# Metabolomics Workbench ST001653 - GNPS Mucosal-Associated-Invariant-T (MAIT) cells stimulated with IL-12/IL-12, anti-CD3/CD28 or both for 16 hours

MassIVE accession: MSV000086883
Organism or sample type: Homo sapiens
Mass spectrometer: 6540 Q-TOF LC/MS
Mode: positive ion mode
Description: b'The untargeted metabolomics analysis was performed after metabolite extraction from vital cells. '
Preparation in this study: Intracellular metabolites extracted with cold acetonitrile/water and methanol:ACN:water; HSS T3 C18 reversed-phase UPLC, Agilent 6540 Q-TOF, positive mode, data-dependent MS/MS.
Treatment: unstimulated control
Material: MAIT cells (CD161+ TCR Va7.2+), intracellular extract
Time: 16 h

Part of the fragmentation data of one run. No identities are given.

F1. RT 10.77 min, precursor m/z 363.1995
  88.076 <13.4>
  89.058 <24.5>
  98.092 <5.2>
  110.070 <17.2>
  149.010 <8.4>
  184.045 <8.1>
  185.035 <7.9>
  194.927 <9.5>
  203.979 <18.7>
  245.136 <24.3>
  253.051 <9.8>
  276.852 <6.8>
  297.127 <12.5>
  310.344 <37.2>
  323.090 <18.8>
  327.150 <24.4>
  327.336 <7.7>
  328.346 <10.0>
  331.188 <6.6>
  346.060 <12.3>
  347.089 <11.7>
  363.199 <100.0>

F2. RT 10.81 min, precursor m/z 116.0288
  60.987 <100.0>
  61.025 <4.7>
  63.094 <7.7>
  67.935 <27.3>
  67.957 <4.4>
  74.930 <9.3>
  75.000 <45.1>
  75.027 <3.3>
  76.998 <25.8>
  102.034 <28.5>

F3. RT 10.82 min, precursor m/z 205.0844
  74.885 <11.2>
  84.082 <97.9>
  104.063 <79.2>
  104.084 <8.9>
  118.919 <100.0>
  118.970 <8.1>
  136.986 <91.0>
  137.045 <5.2>
  146.057 <68.4>
  164.996 <30.3>
  196.828 <50.3>

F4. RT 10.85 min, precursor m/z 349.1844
  72.081 <47.2>
  73.064 <8.5>
  82.954 <22.1>
  82.971 <3.7>
  85.064 <18.4>
  124.072 <7.3>
  130.114 <2.5>
  159.012 <2.8>
  160.016 <3.8>
  199.130 <8.7>
  200.130 <6.9>
  224.099 <3.6>
  229.015 <10.9>
  237.074 <8.8>
  244.231 <3.1>
  247.003 <4.4>
  275.835 <10.6>
  280.347 <3.8>
  292.073 <13.7>
  320.064 <6.8>
  344.714 <3.2>
  349.183 <100.0>

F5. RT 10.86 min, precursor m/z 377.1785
  70.029 <18.6>
  118.085 <18.6>
  123.114 <18.5>
  129.101 <12.8>
  176.993 <7.4>
  202.109 <16.3>
  203.055 <26.6>
  211.108 <13.9>
  215.131 <8.1>
  224.898 <28.7>
  260.105 <22.8>
  261.113 <27.0>
  265.054 <15.1>
  267.831 <16.4>
  272.154 <18.7>
  278.135 <16.5>
  280.225 <14.0>
  285.024 <6.8>
  293.063 <12.1>
  329.769 <10.7>
  355.211 <7.2>
  377.177 <100.0>

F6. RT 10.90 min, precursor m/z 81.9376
  81.936 <100.0>
  81.970 <2.1>
  81.982 <5.0>
  82.035 <3.8>

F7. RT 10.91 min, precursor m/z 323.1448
  139.007 <14.1>
  179.069 <62.7>
  180.099 <37.5>
  189.042 <90.8>
  199.913 <15.1>
  208.016 <17.6>
  210.889 <25.6>
  230.923 <22.7>
  233.046 <73.1>
  238.949 <35.3>
  251.124 <44.9>
  259.916 <59.6>
  259.946 <10.8>
  264.100 <13.3>
  267.115 <27.0>
  271.815 <100.0>
  272.908 <46.4>
  295.114 <34.1>
  307.143 <57.3>
  308.152 <27.7>
  320.171 <47.2>
  323.147 <39.4>

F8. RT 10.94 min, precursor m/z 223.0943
  69.033 <34.0>
  84.957 <31.9>
  97.968 <89.1>
  98.010 <3.9>
  98.973 <37.8>
  103.072 <34.2>
  124.112 <40.6>
  124.140 <4.3>
  137.964 <34.4>
  138.111 <5.3>
  138.964 <32.7>
  138.991 <15.2>
  141.936 <63.2>
  141.985 <3.8>
  142.006 <3.8>
  142.964 <100.0>
  143.015 <5.7>
  149.021 <84.6>
  160.952 <76.6>
  160.992 <8.1>
  173.067 <4.7>
  206.119 <44.7>

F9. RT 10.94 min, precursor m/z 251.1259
  95.017 <71.5>
  95.046 <26.2>
  96.036 <6.7>
  98.058 <47.7>
  102.092 <71.9>
  102.120 <9.3>
  102.136 <3.9>
  129.888 <13.9>
  135.081 <17.1>
  163.036 <61.0>
  163.091 <6.0>
  179.030 <60.1>
  189.125 <59.7>
  205.888 <58.8>
  205.934 <4.6>
  208.997 <49.8>
  211.064 <47.0>
  213.102 <27.6>
  221.779 <5.2>
  247.198 <12.1>
  247.281 <4.7>
  251.126 <100.0>

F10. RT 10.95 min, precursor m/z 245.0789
  72.045 <32.1>
  77.981 <3.6>
  84.958 <100.0>
  113.059 <15.0>
  119.875 <39.2>
  172.930 <27.5>
  217.870 <42.9>
  217.910 <7.2>
  227.139 <22.6>
  232.136 <28.4>

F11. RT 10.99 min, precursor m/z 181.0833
  67.053 <11.4>
  94.961 <13.8>
  96.938 <9.1>
  97.945 <23.7>
  97.969 <100.0>
  98.945 <8.5>
  100.933 <21.7>
  101.123 <4.7>
  101.931 <21.0>
  109.099 <21.1>
  124.045 <22.3>
  134.941 <7.3>
  138.093 <17.1>
  139.962 <18.6>
  140.143 <18.5>

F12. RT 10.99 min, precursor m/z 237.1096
  84.960 <22.4>
  84.974 <7.5>
  85.069 <6.6>
  107.083 <39.0>
  136.931 <78.4>
  136.953 <21.0>
  136.972 <8.3>
  136.997 <3.2>
  161.916 <43.3>
  161.951 <4.3>
  193.095 <100.0>
  193.158 <6.4>
  193.961 <62.5>
  195.100 <62.2>
  195.141 <6.4>
  195.164 <17.1>

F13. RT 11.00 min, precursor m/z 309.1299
  81.070 <36.6>
  89.089 <11.7>
  99.042 <36.1>
  162.874 <9.0>
  163.118 <34.9>
  163.145 <6.7>
  164.101 <24.7>
  168.137 <75.3>
  168.191 <4.5>
  173.010 <17.9>
  179.106 <48.2>
  181.080 <3.5>
  187.017 <15.4>
  199.968 <34.7>
  207.956 <100.0>
  207.997 <8.7>
  208.018 <4.9>
  221.081 <16.6>
  224.219 <4.6>
  237.861 <27.6>
  251.029 <5.6>
  309.130 <37.9>

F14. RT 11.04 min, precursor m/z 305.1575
  84.043 <12.4>
  97.991 <10.3>
  98.017 <1.3>
  100.019 <17.3>
  100.027 <12.6>
  100.056 <1.3>
  151.025 <1.0>
  155.001 <3.7>
  169.059 <6.8>
  176.961 <3.8>
  188.081 <2.5>
  227.950 <4.9>
  232.776 <0.6>
  247.093 <4.0>
  262.115 <5.5>
  289.150 <3.2>
  289.201 <0.5>
  305.159 <100.0>

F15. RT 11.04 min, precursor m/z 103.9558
  60.986 <100.0>
  63.901 <5.3>
  77.036 <36.0>
  77.053 <7.2>
  79.059 <28.7>
  79.079 <5.9>
  84.957 <8.3>

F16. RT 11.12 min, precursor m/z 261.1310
  83.048 <9.1>
  86.006 <3.1>
  86.030 <5.7>
  92.966 <4.4>
  114.052 <0.6>
  120.064 <9.5>
  127.881 <0.8>
  182.931 <4.7>
  188.879 <2.0>
  197.087 <3.8>
  201.913 <7.2>
  201.954 <0.9>
  227.118 <8.6>
  227.179 <0.6>
  237.284 <0.8>
  252.896 <4.4>
  261.130 <100.0>

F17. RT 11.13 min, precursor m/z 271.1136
  60.043 <10.5>
  95.048 <88.9>
  95.094 <7.2>
  138.099 <42.7>
  148.017 <6.2>
  156.023 <65.0>
  156.073 <4.6>
  156.892 <73.2>
  156.930 <8.0>
  157.100 <13.9>
  165.953 <100.0>
  176.001 <87.5>
  176.059 <6.4>
  212.162 <35.8>
  214.106 <16.1>
  225.924 <59.4>
  271.113 <83.9>

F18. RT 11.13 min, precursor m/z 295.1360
  80.982 <24.3>
  84.961 <73.8>
  90.977 <68.8>
  101.035 <60.6>
  145.178 <7.1>
  163.016 <9.6>
  165.087 <40.8>
  177.064 <30.1>
  193.889 <72.4>
  193.954 <6.0>
  237.108 <94.8>
  237.154 <5.0>
  238.112 <38.8>
  240.956 <66.3>
  252.124 <100.0>
  252.184 <6.5>
  253.080 <12.1>
  253.174 <5.6>
  254.098 <43.4>
  258.169 <58.9>
  258.236 <5.1>
  279.127 <24.6>

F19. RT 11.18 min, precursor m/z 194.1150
  73.042 <15.4>
  79.945 <98.8>
  84.959 <100.0>
  84.983 <14.0>
  91.053 <54.2>
  99.077 <25.6>
  101.880 <3.7>
  137.061 <14.7>

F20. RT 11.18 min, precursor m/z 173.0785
  72.937 <50.9>
  85.026 <3.5>
  90.904 <29.6>
  92.899 <13.2>
  96.961 <100.0>
  97.109 <7.6>
  131.931 <43.8>
  161.122 <33.3>

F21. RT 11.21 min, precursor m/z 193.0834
  77.038 <19.7>
  79.945 <28.8>
  81.084 <19.0>
  84.959 <88.0>
  121.990 <8.7>
  122.968 <100.0>
  122.997 <7.6>
  124.892 <13.3>
  136.891 <41.4>
  145.961 <6.2>
  152.903 <7.8>
  163.145 <7.5>
  165.070 <53.1>

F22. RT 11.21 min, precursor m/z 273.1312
  84.957 <22.1>
  84.999 <1.5>
  85.030 <12.3>
  85.058 <1.3>
  106.086 <9.0>
  115.075 <14.0>
  136.968 <14.1>
  151.895 <9.3>
  175.787 <1.4>
  201.169 <2.2>
  212.163 <8.1>
  213.904 <1.2>
  228.012 <1.4>
  229.162 <11.5>
  232.075 <9.8>
  232.104 <2.5>
  245.104 <6.4>
  256.220 <15.8>
  258.242 <4.5>
  269.967 <2.5>
  269.985 <1.2>
  273.131 <100.0>

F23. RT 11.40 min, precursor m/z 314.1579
  95.110 <4.0>
  102.091 <2.9>
  108.045 <15.6>
  108.082 <1.4>
  123.079 <28.3>
  123.135 <1.8>
  129.057 <11.5>
  154.966 <11.0>
  155.019 <1.2>
  164.986 <1.4>
  183.089 <17.0>
  197.115 <23.1>
  197.181 <0.9>
  227.175 <10.1>
  234.931 <7.9>
  236.074 <5.5>
  258.171 <19.7>
  258.242 <1.0>
  282.135 <8.9>
  296.867 <4.7>
  314.160 <100.0>

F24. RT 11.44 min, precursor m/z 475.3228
  82.944 <21.6>
  89.056 <7.3>
  165.993 <8.6>
  251.825 <2.7>
  256.085 <19.4>
  303.116 <6.3>
  324.958 <3.0>
  328.113 <13.6>
  331.916 <20.4>
  331.980 <2.3>
  332.016 <2.2>
  332.259 <3.4>
  336.781 <9.9>
  366.080 <5.5>
  371.797 <2.5>
  376.180 <5.9>
  376.951 <5.4>
  380.826 <8.2>
  389.014 <3.9>
  444.796 <10.0>
  448.428 <2.1>
  475.325 <100.0>

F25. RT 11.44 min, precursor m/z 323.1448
  81.069 <34.0>
  100.090 <30.1>
  102.089 <55.4>
  108.046 <45.2>
  146.029 <100.0>
  149.023 <67.3>
  164.056 <26.9>
  179.067 <89.0>
  186.912 <20.5>
  189.042 <94.8>
  192.863 <34.3>
  193.020 <39.4>
  233.077 <54.1>
  265.103 <68.0>
  276.146 <29.9>
  276.189 <21.8>
  277.094 <33.3>
  282.030 <33.4>
  286.965 <25.8>
  293.091 <22.7>
  307.147 <58.5>
  311.728 <41.0>

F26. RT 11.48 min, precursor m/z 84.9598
  66.821 <37.5>
  84.958 <100.0>

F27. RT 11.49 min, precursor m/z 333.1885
  70.065 <19.1>
  70.096 <0.8>
  76.043 <3.3>
  114.978 <3.6>
  124.039 <4.0>
  136.063 <11.3>
  136.110 <1.0>
  140.918 <13.6>
  141.025 <1.4>
  143.064 <16.1>
  143.114 <1.0>
  169.082 <9.3>
  176.906 <2.1>
  193.910 <4.5>
  236.917 <8.7>
  247.129 <6.7>
  267.152 <7.8>
  272.791 <3.4>
  278.155 <1.4>
  280.716 <4.7>
  298.155 <9.7>
  333.189 <100.0>

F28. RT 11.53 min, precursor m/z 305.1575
  96.935 <8.9>
  96.983 <1.1>
  150.997 <27.3>
  151.050 <1.7>
  175.912 <4.7>
  179.036 <8.1>
  198.075 <11.6>
  204.928 <5.0>
  220.883 <7.2>
  220.956 <1.5>
  238.966 <12.1>
  241.731 <1.7>
  255.946 <1.5>
  289.139 <4.0>
  289.840 <4.0>
  305.157 <100.0>

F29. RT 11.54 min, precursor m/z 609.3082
  123.117 <3.1>
  142.938 <3.3>
  167.079 <12.2>
  229.114 <9.1>
  295.876 <8.3>
  331.986 <4.0>
  364.042 <5.7>
  404.950 <4.0>
  412.759 <5.8>
  454.668 <4.4>
  488.891 <3.6>
  517.886 <4.2>
  521.756 <6.9>
  532.801 <5.9>
  538.889 <2.9>
  542.263 <9.1>
  567.799 <7.7>
  579.999 <5.3>
  581.268 <7.8>
  583.962 <4.4>
  596.278 <8.4>
  609.311 <100.0>

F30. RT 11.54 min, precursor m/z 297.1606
  70.064 <51.0>
  84.959 <37.7>
  87.043 <44.6>
  88.074 <17.3>
  107.089 <41.8>
  114.971 <17.9>
  125.020 <100.0>
  133.085 <40.3>
  193.067 <22.7>
  209.050 <27.2>
  211.095 <35.8>
  233.837 <24.7>
  239.085 <19.0>
  239.124 <8.5>
  240.008 <31.5>
  252.983 <32.4>
  260.893 <6.1>
  261.110 <36.1>
  278.831 <10.0>
  279.155 <11.4>
  279.200 <68.5>
  280.157 <7.9>
